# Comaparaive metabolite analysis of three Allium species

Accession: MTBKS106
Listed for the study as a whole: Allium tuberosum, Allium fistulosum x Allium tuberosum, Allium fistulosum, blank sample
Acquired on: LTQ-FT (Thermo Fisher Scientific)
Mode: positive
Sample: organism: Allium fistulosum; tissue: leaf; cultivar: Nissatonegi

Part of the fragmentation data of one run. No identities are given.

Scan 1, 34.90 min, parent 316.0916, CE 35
[151.194:11] [182.160:30] [185.166:15] [189.014:22] [213.139:16] [222.045:11] [224.186:18] [229.206:26] [245.146:21] [255.306:14] [257.266:13] [260.970:100] [265.144:17] [269.243:13] [273.097:75] [274.823:70] [276.239:20] [280.212:50] [282.328:30] [285.980:37] [287.149:14] [288.230:38] [289.240:18] [294.940:47] [302.103:21] [306.929:41] [308.818:33] [311.994:27]

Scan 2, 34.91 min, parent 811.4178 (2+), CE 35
[308.283:2] [439.253:1] [456.201:2] [538.415:2] [666.010:9] [666.896:3] [671.673:1] [679.798:21] [680.522:26] [681.461:2] [722.601:10] [727.614:4] [736.618:100] [737.550:15] [788.127:17] [788.918:4] [792.805:3] [793.588:6] [794.431:2] [801.750:6] [994.310:3] [1065.513:6] [1066.461:5] [1164.498:15] [1165.444:10] [1166.489:4] [1221.594:6] [1222.588:4]

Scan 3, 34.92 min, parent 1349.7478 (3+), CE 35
[489.062:4] [652.013:8] [764.985:7] [1095.251:3] [1132.891:3] [1170.666:3] [1198.801:3] [1199.472:2] [1403.063:3] [1476.596:16] [1477.268:3] [1593.728:1] [1642.212:100] [1643.095:10] [1644.043:3] [1698.898:7] [1780.255:2] [1980.244:2]

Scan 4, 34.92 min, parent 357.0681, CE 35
[129.109:1] [131.105:2] [194.899:2] [234.865:2] [263.263:2] [267.018:5] [268.104:6] [269.129:9] [284.919:100] [287.044:1] [311.030:2] [311.924:2] [315.886:1] [321.216:2] [324.824:67] [325.790:2] [339.251:12] [341.137:3] [348.143:1]

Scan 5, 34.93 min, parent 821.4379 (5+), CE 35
[613.520:14] [661.013:18] [713.651:44] [740.366:10] [747.224:9] [748.847:20] [749.462:29] [755.973:15] [756.653:15] [801.663:9] [806.628:10] [850.214:36] [851.064:9] [906.738:17] [987.795:19] [988.455:16] [989.108:9] [991.256:12] [1060.784:9] [1061.406:49] [1062.009:47] [1062.891:15] [1144.901:11] [1145.708:100] [1146.706:51] [1202.145:10] [1237.217:12] [1238.075:16]

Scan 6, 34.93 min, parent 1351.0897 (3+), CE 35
[488.976:3] [652.049:7] [653.148:2] [765.133:6] [766.098:2] [1065.022:1] [1078.094:1] [1079.023:1] [1095.356:4] [1133.229:5] [1198.635:1] [1199.409:2] [1244.210:1] [1403.218:5] [1404.021:1] [1476.171:3] [1477.117:13] [1477.953:5] [1550.110:1] [1550.817:2] [1593.820:1] [1633.909:1] [1641.814:7] [1642.796:100] [1698.871:5] [1699.661:5] [1780.788:1]

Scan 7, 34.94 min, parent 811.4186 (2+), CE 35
[308.178:2] [439.292:2] [456.219:2] [538.251:2] [666.106:11] [667.014:4] [671.094:2] [680.101:57] [681.120:7] [722.666:12] [723.554:4] [727.357:2] [728.028:5] [736.586:100] [737.451:17] [788.129:23] [789.075:4] [792.876:6] [793.825:9] [801.691:6] [994.408:4] [1065.454:8] [1066.521:4] [1164.538:17] [1165.587:10] [1166.653:4] [1221.481:6] [1222.581:4]

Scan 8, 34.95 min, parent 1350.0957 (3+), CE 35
[488.998:4] [578.633:1] [652.127:12] [764.509:2] [765.231:6] [1005.822:1] [1095.027:2] [1095.647:1] [1114.373:1] [1132.821:7] [1170.308:2] [1199.012:4] [1248.220:1] [1402.841:3] [1403.472:6] [1476.728:23] [1477.514:3] [1550.201:5] [1632.898:1] [1633.585:2] [1642.266:100] [1643.066:21] [1645.591:1] [1698.952:9] [1780.533:4] [1781.364:1] [1979.625:1] [1980.608:1]

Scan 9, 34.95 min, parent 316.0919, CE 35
[149.178:14] [151.092:13] [163.204:14] [189.999:16] [200.126:14] [215.233:8] [221.860:9] [223.939:8] [241.808:10] [255.119:17] [257.069:8] [258.153:9] [259.006:7] [260.831:100] [270.309:6] [273.209:61] [274.267:20] [274.869:18] [279.030:23] [280.314:78] [284.272:14] [287.212:13] [288.348:34] [296.306:18] [297.340:40] [298.275:87] [300.023:13] [307.215:16]

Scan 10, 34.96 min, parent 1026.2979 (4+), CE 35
[652.285:6] [882.211:10] [904.142:6] [924.543:9] [932.220:12] [933.020:6] [938.243:11] [939.055:16] [964.615:7] [968.910:37] [982.598:5] [988.313:21] [989.357:7] [990.419:20] [991.258:25] [992.614:38] [997.182:100] [1002.087:6] [1055.654:7] [1064.690:7] [1113.768:18] [1114.779:5] [1198.929:17] [1199.813:6] [1226.634:5] [1249.154:6] [1354.515:9] [1396.402:5]

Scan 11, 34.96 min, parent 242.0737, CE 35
[120.083:4] [135.128:6] [141.023:9] [150.176:9] [157.117:38] [159.977:14] [163.101:18] [168.184:6] [168.909:16] [181.132:69] [185.131:21] [197.947:25] [199.089:21] [200.233:30] [201.094:100] [202.031:30] [204.069:36] [213.851:24] [223.232:37] [226.058:48] [228.038:25] [233.200:10] [234.990:10] [238.205:5]

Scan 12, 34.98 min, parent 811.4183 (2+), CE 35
[308.174:2] [439.272:2] [456.236:2] [538.273:2] [665.807:6] [666.512:9] [680.107:45] [681.030:9] [722.652:12] [723.472:3] [727.659:4] [736.593:100] [737.492:21] [787.921:10] [788.563:11] [793.074:5] [793.748:5] [801.772:7] [994.504:3] [995.542:2] [1065.522:7] [1066.499:5] [1164.507:16] [1165.535:9] [1166.521:4] [1221.640:6] [1222.646:5] [1223.667:2]

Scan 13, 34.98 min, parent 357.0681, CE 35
[235.288:3] [245.299:2] [253.069:4] [254.068:3] [263.232:5] [266.958:33] [268.048:24] [268.965:100] [279.831:3] [284.986:55] [286.301:7] [286.925:18] [296.080:5] [309.936:5] [311.117:16] [312.008:17] [313.163:5] [315.118:3] [316.015:4] [324.913:29] [329.134:7] [337.026:5] [338.192:44] [339.212:24] [340.217:3] [340.954:13] [342.701:5] [347.766:9]

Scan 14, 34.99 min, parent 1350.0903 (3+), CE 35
[489.127:3] [652.040:9] [653.003:3] [765.198:6] [1064.059:2] [1064.859:2] [1078.186:1] [1095.151:4] [1132.993:5] [1198.538:2] [1199.301:5] [1238.069:1] [1243.330:3] [1403.065:6] [1475.911:1] [1476.828:17] [1549.904:2] [1593.650:2] [1633.018:1] [1642.357:100] [1643.747:2] [1644.982:1] [1698.911:12] [1780.265:1]

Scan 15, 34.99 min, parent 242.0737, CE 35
[87.998:4] [96.048:8] [123.144:6] [138.129:20] [145.114:21] [148.162:11] [157.132:12] [159.205:5] [168.139:13] [169.202:5] [173.084:9] [178.090:6] [179.076:4] [181.138:5] [196.163:13] [197.088:10] [197.960:9] [200.254:23] [201.020:100] [201.917:5] [203.979:83] [209.075:4] [213.164:23] [221.835:14] [224.262:58] [225.221:18] [228.167:32] [233.022:8]

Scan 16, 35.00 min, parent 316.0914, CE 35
[115.922:6] [123.143:7] [157.967:4] [166.976:11] [172.101:4] [182.202:4] [183.156:7] [203.134:5] [216.139:12] [237.043:8] [250.081:4] [255.092:14] [259.852:9] [260.995:52] [263.073:4] [264.955:8] [270.134:19] [271.953:4] [273.199:36] [275.135:11] [279.073:8] [280.233:31] [287.082:7] [288.038:20] [297.073:40] [298.273:100] [300.198:6] [301.070:9]

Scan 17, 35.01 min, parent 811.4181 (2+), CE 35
[308.128:6] [438.964:3] [665.984:19] [666.998:5] [679.879:49] [680.529:42] [722.662:22] [723.460:5] [727.780:9] [736.352:99] [737.092:100] [737.980:6] [780.073:3] [788.118:26] [789.003:9] [793.268:14] [793.903:6] [794.630:4] [801.683:14] [994.437:8] [995.509:3] [1065.526:13] [1066.477:9] [1164.524:33] [1165.520:17] [1166.666:5] [1221.597:11] [1222.598:9]

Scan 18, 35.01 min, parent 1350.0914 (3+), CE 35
[489.011:6] [652.151:20] [653.156:2] [765.086:12] [765.993:2] [1064.099:2] [1077.971:4] [1095.210:11] [1132.901:8] [1140.631:2] [1187.124:5] [1198.516:6] [1199.242:2] [1238.373:2] [1242.865:2] [1294.905:3] [1403.156:5] [1476.521:27] [1477.291:2] [1549.818:2] [1593.652:7] [1633.212:4] [1641.835:78] [1642.462:100] [1643.838:3] [1698.680:19] [1699.548:3] [1779.972:4]

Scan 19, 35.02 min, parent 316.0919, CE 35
[120.995:7] [124.121:5] [135.085:7] [156.012:8] [162.204:8] [199.133:5] [223.030:9] [225.134:6] [232.274:5] [241.218:7] [253.235:10] [259.243:6] [260.988:100] [265.189:5] [270.154:13] [273.194:27] [274.226:15] [275.072:36] [278.928:22] [280.283:41] [283.084:9] [288.087:40] [289.190:6] [294.259:4] [297.292:44] [298.305:81] [300.318:41] [308.225:31]

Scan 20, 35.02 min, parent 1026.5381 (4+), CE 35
[790.300:9] [853.377:8] [854.332:7] [873.003:7] [881.677:12] [882.632:7] [904.308:10] [923.428:6] [929.709:6] [931.921:7] [932.758:6] [938.627:21] [964.680:6] [968.860:39] [988.039:28] [988.968:6] [990.372:17] [991.307:25] [992.641:27] [996.531:6] [997.239:100] [1005.792:7] [1055.697:8] [1064.452:10] [1114.267:10] [1198.867:21] [1199.597:7] [1353.723:11]

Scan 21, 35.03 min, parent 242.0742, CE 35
[88.112:10] [101.972:2] [128.164:3] [140.184:5] [150.070:3] [155.058:3] [158.189:17] [175.037:5] [175.926:8] [178.190:17] [181.897:22] [189.159:9] [196.243:7] [197.196:3] [200.981:100] [202.099:3] [204.014:20] [204.943:14] [205.993:30] [209.220:2] [212.972:20] [214.069:9] [220.971:6] [224.163:47] [225.165:20] [229.110:5] [233.141:13] [235.113:15]

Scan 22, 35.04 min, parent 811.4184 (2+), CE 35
[308.258:3] [439.224:2] [456.248:3] [555.379:2] [666.111:13] [666.999:3] [680.111:53] [681.016:11] [722.634:14] [723.571:4] [727.770:3] [736.616:100] [737.554:16] [788.117:20] [789.067:6] [793.336:10] [794.173:4] [801.670:7] [802.565:2] [994.364:3] [995.407:3] [1065.472:7] [1066.575:5] [1164.521:20] [1165.578:13] [1166.584:4] [1221.559:6] [1222.565:6]

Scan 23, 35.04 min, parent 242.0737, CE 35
[88.059:8] [92.116:4] [96.121:9] [102.106:5] [118.907:4] [137.999:5] [145.039:7] [158.926:5] [160.172:8] [163.205:4] [168.822:6] [174.152:6] [184.130:5] [188.936:4] [191.996:7] [199.109:30] [201.045:100] [201.962:10] [204.058:29] [205.881:27] [214.214:22] [218.111:6] [218.777:14] [221.016:14] [223.095:24] [223.991:68] [224.946:6] [238.011:21]

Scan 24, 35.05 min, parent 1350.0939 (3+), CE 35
[489.034:2] [490.042:2] [652.062:12] [653.182:2] [765.080:8] [766.254:2] [1064.199:2] [1095.326:3] [1133.057:5] [1198.377:1] [1199.065:2] [1225.243:2] [1248.240:1] [1402.762:1] [1403.395:7] [1476.606:15] [1477.286:8] [1550.201:3] [1593.974:3] [1633.801:2] [1642.297:100] [1643.024:26] [1643.853:4] [1644.842:2] [1698.661:6] [1699.322:6] [1780.584:2] [1981.207:1]

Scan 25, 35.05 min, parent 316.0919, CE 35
[107.142:19] [115.061:12] [159.066:12] [162.066:17] [177.193:13] [185.196:20] [216.106:17] [230.151:16] [249.939:35] [261.066:100] [261.778:18] [272.108:47] [273.119:46] [274.265:17] [274.949:52] [277.235:16] [279.180:14] [283.145:21] [285.128:19] [286.905:44] [292.249:14] [296.140:34] [300.112:60] [301.104:21] [302.212:25] [302.919:17] [306.772:67] [307.979:22]

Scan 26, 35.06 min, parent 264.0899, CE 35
[179.994:2] [180.957:1] [218.128:4] [223.005:1] [235.880:4] [243.861:1] [246.256:4] [247.991:1] [248.983:100] [251.036:2]

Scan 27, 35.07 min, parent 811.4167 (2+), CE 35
[308.168:4] [439.152:3] [538.262:3] [555.357:3] [666.120:17] [680.070:83] [680.940:14] [722.692:22] [723.528:5] [727.672:5] [736.331:86] [737.011:100] [737.928:7] [780.247:3] [788.098:25] [789.000:7] [793.315:12] [794.214:3] [801.730:10] [994.501:5] [1065.505:13] [1066.516:6] [1164.554:27] [1165.542:17] [1166.603:3] [1221.535:10] [1222.622:7] [1223.788:3]

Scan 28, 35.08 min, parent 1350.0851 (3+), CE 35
[489.027:4] [652.024:11] [653.091:3] [765.201:9] [766.204:2] [1064.428:2] [1077.994:1] [1095.255:6] [1132.824:6] [1199.006:6] [1225.289:1] [1243.131:1] [1402.735:2] [1403.600:4] [1476.604:12] [1477.309:8] [1477.960:2] [1550.124:2] [1550.919:2] [1593.893:1] [1633.172:2] [1633.959:1] [1641.819:14] [1642.551:100] [1643.709:4] [1698.813:7] [1699.609:3] [1780.852:1]

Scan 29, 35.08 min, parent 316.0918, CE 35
[101.081:18] [160.163:19] [167.140:9] [206.031:15] [218.912:8] [231.737:32] [237.924:33] [245.133:35] [246.012:8] [250.735:27] [255.203:17] [261.112:100] [263.114:13] [268.913:17] [270.202:32] [273.060:64] [275.009:26] [278.176:13] [278.840:29] [280.041:33] [283.957:8] [292.021:30] [292.842:65] [294.705:33] [296.275:9] [299.224:10] [301.120:10] [308.184:20]

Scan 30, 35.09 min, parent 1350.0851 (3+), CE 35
[1075.848:9] [1195.348:54] [1642.247:100]

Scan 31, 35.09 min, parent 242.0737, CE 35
[85.983:7] [128.137:5] [130.147:55] [149.064:7] [152.025:5] [156.924:12] [165.990:7] [167.995:12] [169.101:20] [172.142:28] [178.112:12] [181.130:23] [181.949:5] [185.085:14] [196.112:7] [198.126:40] [199.058:14] [199.949:33] [200.969:100] [201.987:35] [204.131:62] [206.022:27] [207.895:7] [223.094:10] [224.247:29] [225.238:62] [226.134:19] [233.209:28]

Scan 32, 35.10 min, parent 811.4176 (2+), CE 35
[308.152:3] [456.252:2] [665.836:8] [666.557:7] [671.354:2] [679.786:24] [680.545:29] [681.497:2] [714.168:2] [722.639:13] [723.602:2] [727.712:4] [736.607:100] [737.461:20] [787.852:9] [788.576:12] [793.295:7] [794.227:2] [802.106:5] [994.425:4] [995.429:2] [1065.521:8] [1066.616:5] [1164.484:17] [1165.521:10] [1166.623:3] [1221.491:6] [1222.554:5]

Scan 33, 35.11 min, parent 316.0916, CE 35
[123.017:8] [131.009:13] [134.052:14] [135.018:6] [184.966:17] [193.006:8] [215.154:15] [220.215:6] [227.123:7] [231.163:16] [242.884:11] [244.160:8] [248.940:7] [250.085:8] [256.135:24] [256.955:7] [261.085:83] [262.210:8] [264.980:10] [270.090:9] [272.124:44] [273.185:69] [274.822:100] [279.303:27] [283.338:11] [287.080:7] [288.113:17] [313.234:16]

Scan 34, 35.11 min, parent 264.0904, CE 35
[180.128:2] [181.131:1] [218.137:3] [235.972:3] [245.301:1] [246.168:5] [249.000:100] [250.124:2] [250.990:4]

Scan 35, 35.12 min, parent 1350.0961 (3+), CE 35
[488.834:6] [652.070:7] [765.035:5] [766.222:2] [1077.855:2] [1078.696:1] [1079.365:2] [1095.216:7] [1132.760:9] [1170.329:2] [1198.440:2] [1199.171:8] [1224.723:1] [1244.292:1] [1325.651:2] [1403.120:11] [1403.789:3] [1476.075:6] [1476.800:18] [1550.126:2] [1593.639:2] [1633.785:4] [1641.787:26] [1642.495:100] [1644.223:3] [1645.528:1] [1698.879:6] [1780.228:4]

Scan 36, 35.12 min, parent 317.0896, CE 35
[130.990:13] [186.115:3] [201.226:4] [204.078:4] [227.183:13] [242.283:8] [250.175:15] [253.002:10] [257.195:6] [260.153:6] [261.029:26] [262.043:18] [263.139:7] [271.140:16] [272.228:5] [273.062:13] [274.044:10] [275.728:11] [277.178:7] [279.250:5] [280.213:44] [281.168:5] [284.699:4] [287.012:4] [298.304:100] [299.141:30] [300.928:9] [305.726:6]

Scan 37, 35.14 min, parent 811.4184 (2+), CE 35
[308.236:3] [439.259:2] [456.140:2] [665.729:5] [666.513:9] [671.486:2] [680.105:53] [681.016:12] [722.757:13] [723.524:3] [727.800:5] [728.802:2] [736.615:100] [737.486:25] [788.164:17] [789.077:5] [793.236:7] [794.056:6] [801.772:6] [994.506:4] [995.466:3] [1065.423:8] [1066.515:4] [1164.518:18] [1165.528:11] [1166.728:3] [1221.559:6] [1222.615:6]

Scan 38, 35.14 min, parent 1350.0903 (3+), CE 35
[461.228:1] [489.166:4] [652.085:11] [653.202:3] [726.302:2] [764.967:7] [766.187:2] [1064.058:1] [1078.371:1] [1095.089:3] [1132.887:4] [1198.695:3] [1199.382:2] [1277.400:1] [1305.260:1] [1403.078:6] [1418.090:1] [1476.199:7] [1476.851:15] [1550.340:2] [1593.706:2] [1633.493:2] [1641.303:2] [1642.343:100] [1698.762:9] [1699.559:1] [1780.351:2] [1980.405:1]

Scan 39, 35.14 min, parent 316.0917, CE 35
[170.076:5] [178.135:8] [189.218:8] [202.802:14] [212.168:17] [214.128:6] [223.066:19] [228.046:8] [242.775:16] [250.242:16] [259.324:26] [261.040:100] [269.879:8] [272.011:12] [273.034:33] [274.969:24] [279.070:8] [279.950:29] [284.301:5] [286.211:13] [286.993:12] [287.942:11] [288.725:11] [293.882:11] [297.276:21] [298.368:88] [300.037:11] [301.171:18]

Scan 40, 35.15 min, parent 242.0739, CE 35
[81.093:32] [113.044:10] [138.053:13] [142.086:11] [143.153:39] [144.063:20] [154.016:8] [158.119:9] [165.961:16] [169.015:31] [175.967:9] [192.227:15] [196.977:15] [201.126:100] [202.010:16] [204.036:94] [205.938:48] [212.130:37] [213.187:45] [214.034:29] [219.147:22] [220.230:16] [221.010:12] [223.219:88] [225.064:19] [227.216:20] [233.146:17] [235.141:28]

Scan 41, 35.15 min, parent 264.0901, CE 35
[180.130:2] [181.071:2] [217.944:3] [235.897:4] [247.824:2] [249.027:100] [249.953:1] [251.118:2]

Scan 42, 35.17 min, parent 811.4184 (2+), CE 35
[308.174:2] [439.158:2] [456.288:3] [665.809:7] [666.415:7] [667.126:3] [680.063:46] [680.980:9] [722.669:13] [723.738:3] [727.735:5] [736.599:100] [737.507:16] [788.102:18] [789.159:4] [792.757:2] [793.542:6] [801.669:5] [994.462:4] [995.550:2] [1065.544:7] [1066.514:4] [1136.614:2] [1164.600:15] [1165.578:10] [1166.570:2] [1221.600:7] [1222.609:4]

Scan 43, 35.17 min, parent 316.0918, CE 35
[106.088:3] [132.830:4] [151.193:4] [184.014:8] [213.258:4] [214.244:8] [216.128:5] [242.160:9] [248.257:9] [252.265:4] [256.230:4] [258.091:6] [261.044:31] [262.140:10] [271.978:8] [273.160:45] [274.054:6] [274.917:21] [277.226:14] [278.955:5] [280.283:47] [288.165:7] [297.241:55] [298.261:100] [298.996:9] [300.089:31] [306.802:55] [311.142:3]

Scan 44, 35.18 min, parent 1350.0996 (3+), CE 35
[489.007:4] [652.030:10] [653.054:3] [765.087:6] [1064.295:2] [1078.006:1] [1095.376:4] [1133.026:3] [1198.793:2] [1243.376:1] [1403.489:6] [1476.827:19] [1478.084:1] [1549.828:1] [1550.948:1] [1641.807:11] [1642.615:100] [1643.939:2] [1644.871:1] [1698.979:9] [1699.730:2] [1780.854:4] [1980.203:1]

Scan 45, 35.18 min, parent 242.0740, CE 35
[81.067:17] [111.143:8] [121.054:8] [122.031:7] [129.897:18] [144.052:8] [157.969:20] [167.144:13] [169.179:13] [176.902:12] [178.121:19] [180.943:17] [184.159:44] [196.012:32] [197.129:13] [198.171:10] [201.040:54] [201.883:27] [204.087:49] [206.017:17] [208.262:9] [210.228:21] [213.045:16] [221.186:41] [224.007:100] [225.085:11] [228.761:18] [233.179:31]

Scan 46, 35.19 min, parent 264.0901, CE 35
[109.128:1] [180.051:3] [181.145:2] [217.963:2] [235.929:2] [236.951:1] [245.219:1] [246.231:4] [248.992:100] [251.114:2]

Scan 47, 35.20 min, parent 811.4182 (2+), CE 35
[308.236:3] [439.202:2] [538.211:2] [666.035:10] [667.007:4] [671.236:2] [680.084:41] [681.078:7] [722.696:11] [723.487:3] [727.794:4] [736.559:100] [737.494:20] [788.200:18] [788.965:4] [792.964:6] [793.885:4] [801.734:8] [802.681:2] [994.475:5] [995.484:3] [1065.466:6] [1066.521:4] [1164.546:16] [1165.558:11] [1166.590:4] [1221.521:5] [1222.648:5]

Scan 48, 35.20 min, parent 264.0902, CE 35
[190.072:1] [218.062:5] [223.257:3] [235.885:3] [236.970:1] [243.098:2] [246.164:4] [247.241:1] [249.001:100] [250.958:1]

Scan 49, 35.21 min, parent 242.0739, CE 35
[71.052:12] [93.067:13] [98.109:9] [115.150:8] [134.139:12] [140.174:11] [168.097:31] [169.102:13] [172.204:16] [178.214:10] [179.015:12] [185.983:26] [194.866:14] [200.898:100] [201.997:12] [204.164:43] [206.208:55] [206.982:14] [210.200:8] [211.933:12] [214.162:92] [219.000:52] [221.095:66] [224.111:75] [225.103:11] [229.053:17] [233.036:65] [235.102:11]

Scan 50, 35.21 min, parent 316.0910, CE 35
[133.096:5] [176.098:9] [177.135:12] [211.982:30] [219.228:5] [239.071:7] [249.062:8] [257.131:6] [261.009:54] [261.957:6] [264.883:5] [270.132:14] [272.960:12] [274.839:35] [280.056:24] [284.355:6] [286.229:14] [287.933:34] [289.003:12] [293.904:8] [297.173:41] [298.088:100] [300.272:8] [300.882:15] [302.150:7] [302.769:22] [306.672:6] [314.306:6]

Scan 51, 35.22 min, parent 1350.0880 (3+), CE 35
[601.303:22] [652.051:32] [765.168:19] [828.397:20] [937.366:16] [1153.753:31] [1212.523:24] [1476.470:32] [1574.498:55] [1641.919:47] [1642.871:100]
